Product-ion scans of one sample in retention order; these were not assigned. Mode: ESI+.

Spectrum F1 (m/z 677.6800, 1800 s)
```
184.0158 = 0.90
185.0230 = 0.15
322.2888 = 0.04
338.3231 = 0.50
339.3116 = 1.00
340.3122 = 0.59
617.4932 = 0.12
621.4305 = 0.20
659.4968 = 0.20
660.4326 = 0.26
```

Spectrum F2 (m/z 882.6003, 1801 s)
```
184.0183 = 0.16
283.0278 = 0.30
544.4200 = 0.11
601.4592 = 0.07
621.5566 = 0.10
622.4684 = 0.79
623.5217 = 0.22
627.6564 = 0.08
683.5941 = 0.10
697.4812 = 0.07
741.7011 = 0.09
795.6045 = 0.12
822.7203 = 0.09
823.5640 = 0.07
846.5981 = 0.14
847.5615 = 0.07
864.5936 = 1.00
865.5633 = 0.13
```

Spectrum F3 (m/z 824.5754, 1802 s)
```
183.9846 = 0.24
464.3293 = 0.04
482.3346 = 0.06
544.3291 = 0.06
551.4637 = 0.07
606.3390 = 0.06
611.5298 = 0.13
625.5137 = 0.16
639.5643 = 0.63
788.6061 = 0.06
806.5425 = 1.00
807.5733 = 0.09
824.5773 = 0.04
```

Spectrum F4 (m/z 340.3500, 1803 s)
```
241.1905 = 0.04
255.2331 = 0.04
269.2314 = 0.04
284.2094 = 0.05
304.3018 = 0.55
305.2834 = 0.34
322.3051 = 1.00
323.3112 = 0.71
```

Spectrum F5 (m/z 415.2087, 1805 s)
```
119.0782 = 1.00
127.0075 = 0.07
133.0282 = 0.05
171.1094 = 0.24
270.2537 = 0.45
271.2551 = 0.11
277.0919 = 0.07
295.0809 = 0.25
397.3054 = 0.05
```

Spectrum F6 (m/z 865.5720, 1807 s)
```
183.9878 = 0.08
605.5797 = 0.07
652.6188 = 0.04
654.5910 = 0.08
679.5668 = 0.09
680.5756 = 1.00
805.6282 = 0.05
819.6026 = 0.06
830.5789 = 0.08
847.6203 = 0.62
848.6470 = 0.18
```

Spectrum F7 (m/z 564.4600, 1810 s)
```
265.0975 = 0.09
270.2459 = 1.00
271.2381 = 0.06
316.2915 = 0.19
332.2894 = 0.13
423.3461 = 0.07
508.3979 = 0.40
509.3317 = 0.04
546.4449 = 0.44
547.3795 = 0.12
```

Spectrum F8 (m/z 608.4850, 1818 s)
```
298.2713 = 1.00
299.2533 = 0.06
337.1756 = 0.05
552.3541 = 0.05
590.4954 = 0.25
```

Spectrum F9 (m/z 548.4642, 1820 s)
```
210.1175 = 0.11
211.1158 = 0.06
219.1168 = 0.18
270.2279 = 0.95
270.8432 = 0.05
305.1583 = 0.10
492.3986 = 0.10
530.4318 = 0.05
531.4852 = 0.14
548.4589 = 1.00
```

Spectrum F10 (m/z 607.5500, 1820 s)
```
265.2105 = 0.06
266.2056 = 0.06
267.1961 = 0.05
298.2826 = 1.00
337.1726 = 0.05
551.3438 = 0.18
590.4733 = 0.26
```

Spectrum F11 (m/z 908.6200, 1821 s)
```
283.0424 = 0.13
570.4479 = 0.04
625.8160 = 0.06
626.6242 = 0.12
628.5337 = 0.04
647.5563 = 0.19
648.5257 = 1.00
649.5215 = 0.07
650.5754 = 0.06
848.9071 = 0.05
879.4879 = 0.05
890.5797 = 0.28
```

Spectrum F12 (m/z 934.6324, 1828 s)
```
282.9633 = 0.09
286.9468 = 0.05
527.2961 = 0.06
639.4043 = 0.07
673.5749 = 0.10
674.4980 = 0.74
675.3964 = 0.13
693.3248 = 0.28
731.4061 = 0.19
749.3738 = 1.00
787.5574 = 0.09
805.3000 = 0.27
843.5991 = 0.09
861.4871 = 0.06
898.6450 = 0.05
899.6960 = 0.20
916.6552 = 0.22
917.6699 = 0.10
```

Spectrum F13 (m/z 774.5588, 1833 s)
```
184.0007 = 1.00
390.2296 = 0.05
589.5352 = 0.36
606.5392 = 0.07
633.5759 = 0.05
756.5429 = 0.37
```

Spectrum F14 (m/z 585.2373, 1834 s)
```
211.1448 = 0.16
297.0932 = 0.06
298.2373 = 0.08
339.9586 = 0.13
358.3836 = 0.04
528.3884 = 0.04
529.2946 = 0.24
566.5117 = 0.15
567.9957 = 1.00
```

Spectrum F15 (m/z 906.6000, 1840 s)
```
283.0150 = 0.15
300.1964 = 0.08
341.2747 = 0.09
552.5594 = 0.08
596.3566 = 0.07
605.7772 = 0.11
608.4241 = 0.07
635.7268 = 0.08
645.5889 = 0.08
646.5684 = 0.42
648.6454 = 0.09
649.6183 = 0.09
721.7297 = 0.09
815.6293 = 0.07
870.7245 = 0.17
877.1089 = 0.12
888.7622 = 1.00
889.6364 = 0.25
```

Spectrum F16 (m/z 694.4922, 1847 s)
```
184.0208 = 0.28
319.2894 = 0.08
337.3493 = 0.16
514.4987 = 0.08
582.3351 = 0.04
607.3967 = 1.00
637.6011 = 0.05
638.3943 = 0.34
659.4738 = 0.05
676.4757 = 0.33
677.6028 = 0.12
```

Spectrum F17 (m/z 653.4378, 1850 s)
```
169.0557 = 0.06
199.0706 = 0.08
229.0738 = 0.05
251.0825 = 0.06
259.0483 = 0.09
341.2773 = 0.17
342.2417 = 0.05
365.2267 = 0.06
367.2791 = 0.09
369.2564 = 0.10
383.2567 = 0.06
515.3363 = 0.31
517.3370 = 0.24
533.3325 = 0.70
597.3172 = 0.41
625.3813 = 0.10
635.3862 = 1.00
636.4202 = 0.04
```

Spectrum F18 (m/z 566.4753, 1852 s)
```
295.1346 = 0.15
298.2571 = 0.87
316.2820 = 0.18
356.1763 = 0.06
510.3532 = 0.10
548.4595 = 1.00
549.4401 = 0.15
```

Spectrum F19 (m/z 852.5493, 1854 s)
```
183.9993 = 0.79
577.4930 = 0.05
592.6545 = 0.04
653.5638 = 0.36
667.5756 = 0.17
674.5092 = 0.05
816.6971 = 0.07
818.6816 = 0.04
833.7422 = 0.09
834.6138 = 1.00
835.5193 = 0.10
```

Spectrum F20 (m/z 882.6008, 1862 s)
```
184.0461 = 0.14
282.9974 = 0.36
600.5033 = 0.14
621.6153 = 0.12
622.5161 = 0.99
623.4756 = 0.35
627.5709 = 0.07
669.5601 = 0.07
683.6315 = 0.15
697.7015 = 0.11
724.5092 = 0.09
795.5728 = 0.17
796.5289 = 0.08
822.6941 = 0.06
823.6183 = 0.13
846.6566 = 0.10
864.5954 = 1.00
865.6728 = 0.16
```

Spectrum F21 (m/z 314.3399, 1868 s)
```
258.2011 = 0.06
283.2574 = 0.46
286.2840 = 0.05
296.2854 = 1.00
```

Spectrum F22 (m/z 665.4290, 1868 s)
```
443.2490 = 0.08
499.3193 = 0.07
553.2585 = 0.06
591.3808 = 0.11
609.3613 = 0.67
647.4216 = 1.00
648.1727 = 0.05
```

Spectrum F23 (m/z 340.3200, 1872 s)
```
135.0470 = 0.04
247.1841 = 0.07
255.2019 = 0.04
265.2129 = 0.11
266.2057 = 0.05
269.2272 = 0.04
283.2021 = 0.05
284.1769 = 0.04
304.2696 = 0.51
305.2677 = 0.10
321.2658 = 0.04
322.2875 = 1.00
323.2806 = 0.22
```

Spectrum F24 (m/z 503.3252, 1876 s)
```
250.9990 = 0.11
377.1770 = 1.00
446.2819 = 0.05
447.2480 = 0.39
```

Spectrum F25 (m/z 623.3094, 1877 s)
```
95.0852 = 0.06
109.1004 = 0.04
322.0118 = 0.05
455.1953 = 0.14
511.2582 = 1.00
567.3203 = 0.51
```

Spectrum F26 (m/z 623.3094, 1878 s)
```
267.2449 = 0.24
321.9992 = 0.12
511.2803 = 0.09
567.3594 = 1.00
606.2292 = 0.45
```

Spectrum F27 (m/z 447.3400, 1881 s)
```
85.1037 = 0.28
99.0763 = 0.19
131.0062 = 0.08
141.0636 = 1.00
148.9979 = 0.21
166.9980 = 0.16
177.0342 = 0.11
178.0333 = 0.06
289.0685 = 0.94
298.2788 = 0.08
307.1384 = 0.99
337.2935 = 0.11
339.1859 = 0.06
355.3198 = 0.23
391.2139 = 0.31
428.3648 = 0.09
429.3661 = 0.56
431.1316 = 0.06
```

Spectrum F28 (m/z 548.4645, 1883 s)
```
210.1114 = 0.05
219.0943 = 0.23
270.2331 = 1.00
305.1279 = 0.12
394.3713 = 0.28
492.3621 = 0.09
530.3759 = 0.92
531.4230 = 0.09
```

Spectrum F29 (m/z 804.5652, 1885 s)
```
183.9704 = 0.06
605.5146 = 1.00
619.5229 = 0.18
786.5767 = 0.12
```

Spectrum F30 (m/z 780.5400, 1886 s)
```
183.9994 = 1.00
184.9983 = 0.18
185.9760 = 0.06
420.3742 = 0.04
509.2729 = 0.05
537.3514 = 0.09
593.4718 = 0.10
621.4988 = 0.15
622.5248 = 0.12
638.5109 = 0.04
639.5339 = 0.15
650.5019 = 0.14
666.4889 = 0.06
734.5509 = 0.05
762.5632 = 0.31
763.5234 = 0.07
```

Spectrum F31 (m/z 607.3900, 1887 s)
```
265.2155 = 0.12
266.1959 = 0.11
267.1937 = 0.07
268.2165 = 0.04
495.2570 = 0.08
551.3187 = 1.00
```

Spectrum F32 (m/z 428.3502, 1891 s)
```
243.0759 = 0.14
270.2277 = 0.08
288.2366 = 0.42
297.9966 = 0.08
299.0288 = 0.84
309.3120 = 0.08
311.2690 = 0.15
316.2736 = 0.08
318.8489 = 0.12
340.9832 = 0.13
354.2967 = 0.31
355.1625 = 1.00
372.3004 = 0.08
409.3328 = 0.04
410.4054 = 0.38
411.2868 = 0.26
428.3481 = 0.21
```

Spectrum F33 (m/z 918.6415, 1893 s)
```
399.1234 = 0.09
455.1772 = 0.10
511.2834 = 0.24
565.1669 = 0.94
621.2008 = 1.00
623.4550 = 0.06
677.2235 = 0.73
733.2512 = 0.19
```

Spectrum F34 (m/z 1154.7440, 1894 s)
```
579.2296 = 0.06
635.2605 = 0.07
691.3314 = 0.11
731.3912 = 0.06
745.2184 = 0.85
747.3912 = 0.11
801.2391 = 1.00
803.4115 = 0.06
856.7542 = 0.15
857.3854 = 0.66
859.5294 = 0.06
895.4489 = 0.06
913.3737 = 0.36
951.4996 = 0.09
969.4080 = 0.11
1007.6224 = 0.04
```

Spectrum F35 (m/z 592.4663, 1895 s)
```
183.9581 = 0.15
265.3120 = 0.08
270.3192 = 0.04
298.2665 = 0.22
310.0097 = 0.02
321.2758 = 0.05
391.4516 = 0.03
480.2714 = 0.04
486.2489 = 0.08
515.3779 = 0.10
518.5303 = 0.03
533.3994 = 0.09
535.2668 = 0.06
536.3042 = 0.47
573.8517 = 0.03
574.4910 = 0.48
575.4508 = 0.09
592.4583 = 1.00
```

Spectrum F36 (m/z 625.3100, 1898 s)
```
267.2035 = 0.13
269.2168 = 0.09
324.0424 = 0.05
339.2625 = 0.68
341.2703 = 0.25
513.2758 = 0.09
568.3087 = 0.22
569.3356 = 1.00
607.6763 = 0.19
608.3091 = 0.29
```

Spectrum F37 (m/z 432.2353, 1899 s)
```
306.1525 = 0.05
311.2732 = 0.33
312.2620 = 1.00
313.2535 = 0.23
319.0628 = 0.07
320.1021 = 0.05
320.8874 = 0.14
322.8860 = 0.10
375.2431 = 0.11
376.1955 = 0.42
396.3963 = 0.05
413.3657 = 0.12
414.3126 = 0.35
415.2226 = 0.96
```

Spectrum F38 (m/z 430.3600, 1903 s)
```
300.2323 = 0.09
301.1229 = 0.11
311.2487 = 1.00
311.8621 = 0.07
356.4101 = 0.10
357.1850 = 0.17
412.3348 = 0.09
413.2211 = 0.08
```

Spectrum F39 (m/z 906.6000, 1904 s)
```
184.0791 = 0.08
283.1037 = 0.07
605.7403 = 0.06
624.5961 = 0.06
633.6484 = 0.05
646.4441 = 0.40
647.5735 = 0.05
650.5729 = 0.06
668.5107 = 0.05
721.6810 = 0.06
765.6487 = 0.06
870.6660 = 0.06
871.6743 = 0.08
872.6902 = 0.13
888.6377 = 1.00
889.7055 = 0.22
897.5494 = 0.05
906.5875 = 0.32
```

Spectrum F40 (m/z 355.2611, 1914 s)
```
187.0438 = 0.04
227.0611 = 0.34
243.0829 = 0.08
283.1260 = 0.26
299.1546 = 1.00
327.3245 = 0.05
337.2355 = 0.12
355.2587 = 0.07
```

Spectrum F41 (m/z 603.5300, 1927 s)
```
135.0641 = 0.08
149.0828 = 0.06
163.0971 = 0.07
245.2108 = 0.06
247.1848 = 0.19
263.1784 = 0.16
265.1952 = 1.00
267.2078 = 0.08
313.3027 = 0.06
319.2318 = 0.20
321.2298 = 0.23
339.2477 = 0.06
341.2721 = 0.39
529.4819 = 0.23
547.3699 = 0.13
585.4126 = 0.15
586.4581 = 0.06
```

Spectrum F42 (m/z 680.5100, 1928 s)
```
184.0136 = 1.00
185.0096 = 0.29
185.9889 = 0.12
624.3825 = 0.09
```

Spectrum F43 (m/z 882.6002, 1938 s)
```
184.0616 = 0.05
282.9720 = 0.06
600.4700 = 0.03
601.3944 = 0.02
621.5632 = 0.03
622.5823 = 0.24
623.5978 = 0.05
683.6033 = 0.02
697.6574 = 0.02
720.5190 = 0.09
721.5460 = 0.04
795.6331 = 0.04
821.4755 = 0.02
822.6317 = 0.04
836.6408 = 0.02
864.6697 = 0.21
865.7581 = 0.04
882.6101 = 1.00
```

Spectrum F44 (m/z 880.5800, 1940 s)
```
183.9888 = 1.00
184.9800 = 0.25
185.9412 = 0.06
282.9984 = 0.06
536.6183 = 0.05
537.4733 = 0.07
538.6721 = 0.08
551.4295 = 0.04
570.4324 = 0.05
605.5663 = 0.06
607.5412 = 0.04
621.5515 = 0.22
681.6525 = 0.12
695.6744 = 0.23
793.4412 = 0.09
844.7129 = 0.05
862.5841 = 0.94
863.6796 = 0.11
```

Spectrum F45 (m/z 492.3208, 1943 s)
```
436.2362 = 0.08
437.2279 = 0.05
474.4626 = 1.00
475.3006 = 0.28
```

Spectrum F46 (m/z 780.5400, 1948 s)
```
183.9864 = 1.00
184.9735 = 0.22
185.9758 = 0.09
529.4124 = 0.06
547.3237 = 0.33
548.3344 = 0.20
639.4941 = 0.05
762.5245 = 0.05
```

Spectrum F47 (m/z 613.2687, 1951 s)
```
239.1931 = 0.44
339.9651 = 0.16
596.1767 = 1.00
```

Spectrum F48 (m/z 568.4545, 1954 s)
```
297.1425 = 0.06
298.2898 = 1.00
512.2728 = 0.17
550.4504 = 0.05
568.4568 = 0.41
```

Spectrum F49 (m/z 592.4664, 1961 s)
```
183.9850 = 0.09
251.1684 = 0.04
253.2509 = 0.06
265.1823 = 0.13
266.1839 = 0.06
298.2326 = 0.20
309.0829 = 0.05
321.3072 = 0.05
324.2831 = 1.00
451.3730 = 0.20
536.3209 = 0.44
537.3474 = 0.04
564.4896 = 0.67
574.3739 = 0.41
575.3884 = 0.25
583.4988 = 0.06
```

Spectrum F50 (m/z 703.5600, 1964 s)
```
184.0495 = 1.00
185.0280 = 0.27
186.0905 = 0.09
685.5419 = 0.14
```

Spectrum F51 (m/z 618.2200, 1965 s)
```
279.1662 = 0.13
280.1875 = 0.19
333.4028 = 0.11
335.3265 = 0.10
339.4012 = 0.16
341.2973 = 1.00
342.2538 = 0.29
558.4910 = 0.13
561.3839 = 0.27
562.3637 = 0.55
572.5471 = 0.09
574.4249 = 0.12
582.4716 = 0.12
583.4492 = 0.10
599.5676 = 0.50
600.5025 = 0.86
601.3945 = 0.84
609.6464 = 0.11
```

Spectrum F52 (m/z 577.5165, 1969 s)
```
123.0375 = 0.02
135.0445 = 0.03
137.0577 = 0.02
149.0545 = 0.03
151.1544 = 0.02
163.0634 = 0.02
165.0927 = 0.02
237.1574 = 0.04
239.1731 = 0.18
247.1811 = 0.08
265.1947 = 0.36
267.1801 = 0.02
313.2533 = 0.02
321.2333 = 0.10
503.4352 = 0.09
521.3129 = 0.09
559.4161 = 0.04
577.5081 = 1.00
```

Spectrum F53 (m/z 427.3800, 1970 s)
```
128.9720 = 0.05
185.0829 = 0.45
203.0642 = 0.16
269.1668 = 0.39
287.1655 = 0.06
297.1342 = 0.27
315.1927 = 1.00
```

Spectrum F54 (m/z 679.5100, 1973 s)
```
184.0003 = 1.00
185.0027 = 0.18
567.3038 = 0.14
623.3714 = 1.00
661.4191 = 0.04
```

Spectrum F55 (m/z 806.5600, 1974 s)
```
183.9951 = 1.00
184.9937 = 0.19
185.9757 = 0.05
607.5439 = 0.11
621.5476 = 0.08
788.4964 = 0.14
```

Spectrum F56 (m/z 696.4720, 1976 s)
```
262.2061 = 0.06
504.4747 = 0.06
516.4529 = 1.00
517.0567 = 0.04
518.4803 = 0.11
534.4812 = 0.44
640.3673 = 0.26
679.4327 = 0.17
```

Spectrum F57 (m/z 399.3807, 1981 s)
```
97.0908 = 0.13
111.0942 = 0.16
125.0835 = 0.11
139.1048 = 0.09
167.2019 = 0.07
181.1295 = 0.07
195.2196 = 0.07
209.1701 = 0.06
223.1835 = 0.07
237.2393 = 0.06
255.1899 = 0.06
299.1431 = 0.25
307.2995 = 0.18
309.3278 = 0.07
343.0788 = 1.00
344.1203 = 0.10
353.3818 = 0.08
381.3155 = 0.48
```

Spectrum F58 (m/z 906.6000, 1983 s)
```
184.0452 = 0.17
283.1014 = 0.27
429.1915 = 0.11
608.5510 = 0.13
622.5035 = 0.12
624.5773 = 0.14
646.4941 = 0.84
667.5585 = 0.12
721.6255 = 0.17
819.4287 = 0.20
847.3971 = 0.15
848.5880 = 0.18
857.2757 = 0.34
870.7758 = 0.15
871.6019 = 0.12
888.6961 = 1.00
889.7189 = 0.40
895.6769 = 0.23
```

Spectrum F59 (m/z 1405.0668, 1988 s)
```
701.5522 = 0.61
704.5226 = 0.67
718.5223 = 0.07
887.5707 = 1.00
```

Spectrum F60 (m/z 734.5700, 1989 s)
```
183.9784 = 0.75
496.3406 = 0.16
549.4810 = 0.05
716.5300 = 1.00
```

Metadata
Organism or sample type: Homo sapiens
MS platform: LTQ Orbitrap Velos
Study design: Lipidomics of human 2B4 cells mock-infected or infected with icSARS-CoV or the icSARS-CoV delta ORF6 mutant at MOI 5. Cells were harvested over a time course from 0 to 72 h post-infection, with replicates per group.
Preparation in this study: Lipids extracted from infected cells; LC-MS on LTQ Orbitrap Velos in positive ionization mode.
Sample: treatment: icSARS-CoV infection; method: lipidomics, positive ionization, LTQ Orbitrap Velos; material: cells; time: 72 h post-infection; strain: 2B4; dose: MOI 5
Project: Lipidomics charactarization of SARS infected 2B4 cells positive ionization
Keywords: proteomics
MassIVE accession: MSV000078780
